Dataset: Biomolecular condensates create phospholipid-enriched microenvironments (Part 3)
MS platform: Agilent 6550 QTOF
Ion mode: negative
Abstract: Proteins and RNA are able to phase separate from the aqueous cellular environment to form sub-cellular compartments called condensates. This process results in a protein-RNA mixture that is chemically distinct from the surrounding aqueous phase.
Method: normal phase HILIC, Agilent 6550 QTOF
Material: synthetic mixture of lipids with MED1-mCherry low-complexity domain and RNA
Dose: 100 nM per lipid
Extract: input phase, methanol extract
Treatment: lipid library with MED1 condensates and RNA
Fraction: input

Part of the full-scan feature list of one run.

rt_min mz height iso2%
11.63 203.946 4.6e4 -
11.73 202.946 2.9e5 -
11.74 389.051 7.9e4 -
11.79 289.275 4.6e4 -
11.81 216.962 6.0e4 -
11.81 201.949 5.7e4 -
12.06 175.073 2.9e5 -
12.06 157.062 8.7e4 -
12.09 289.271 5.1e4 -
12.85 369.061 1.7e5 -
12.85 391.009 1.5e5 -
12.87 289.279 5.4e4 -
12.95 351.050 2.0e5 -
13.27 333.039 4.8e4 -
13.30 289.273 5.7e4 -
13.52 289.277 5.6e4 -
13.90 340.001 4.5e4 -
14.71 289.276 5.6e4 -
14.76 389.050 9.2e4 -
14.77 473.034 7.5e4 -
15.42 289.271 5.6e4 -
15.48 491.045 4.9e4 -
15.68 289.278 5.7e4 -
16.00 315.042 3.2e5 -
16.00 288.950 4.5e4 -
16.01 289.275 5.6e4 -
16.31 605.156 5.4e4 -
16.43 289.277 5.6e4 -
16.62 380.906 6.0e4 -
16.68 336.899 7.7e4 -
16.73 194.906 1.2e5 -
16.73 350.914 6.6e4 -
16.73 258.921 5.8e4 -
16.86 262.069 6.7e4 -
17.04 305.100 7.4e6 2
17.04 290.100 2.0e5 -
17.24 342.000 3.3e5 -
17.24 319.115 1.8e5 -
17.25 343.996 5.9e6 2
17.32 171.067 2.5e5 -
17.37 208.935 5.9e4 -
17.39 483.136 1.1e5 16
17.39 174.956 6.2e4 -
17.40 103.004 4.8e4 -
17.42 117.019 2.3e5 -
17.42 61.988 7.7e4 -
17.83 176.984 4.7e4 -
17.92 143.022 4.8e4 -
17.96 357.029 9.6e4 -
17.98 239.129 6.9e4 -
18.03 141.018 5.8e6 -
18.03 439.032 5.0e4 -
18.06 387.026 1.4e5 -
18.08 223.020 4.6e5 -
18.08 469.029 4.6e4 -
18.10 305.023 3.6e5 -
18.13 335.047 1.7e5 -
18.41 123.012 4.8e4 -
18.78 117.019 2.5e5 -
18.79 108.997 2.0e5 -
18.79 61.988 7.0e4 -
18.79 103.004 5.5e4 -
18.79 187.974 5.1e4 -
18.81 154.949 1.1e5 -
18.81 173.958 6.2e4 -
18.81 232.979 5.4e4 11
18.81 76.970 5.0e4 -
18.81 467.140 4.5e4 18
18.82 172.958 5.8e5 -
18.82 186.974 4.5e5 -
18.82 208.935 7.1e4 -
18.82 116.929 5.0e4 -
18.82 497.151 4.6e4 -
18.82 168.964 4.4e4 -
18.84 155.002 3.6e5 6
18.84 200.989 1.0e5 -
18.86 483.136 1.4e5 -
18.86 169.018 1.0e5 -
18.89 171.067 2.7e5 -
18.91 94.981 2.5e5 -
18.93 1034.991 4.6e4 -
19.01 405.159 5.5e4 -
19.02 315.042 4.2e5 -
19.02 313.065 3.5e5 -
19.02 319.115 2.6e5 -
19.02 327.081 7.7e4 -
19.27 145.039 3.2e5 -
19.34 123.044 5.6e4 -
19.36 194.906 1.1e5 -
19.55 262.068 6.2e4 -
19.90 291.153 1.5e6 -
20.10 292.087 3.3e6 -
20.18 351.050 4.4e4 -
20.33 291.153 1.5e6 -
20.35 293.089 5.6e5 -
20.35 247.094 7.4e4 -
20.36 291.086 2.2e7 -
21.89 343.996 1.8e6 3
21.89 342.000 1.1e5 -
22.80 364.930 1.1e5 -
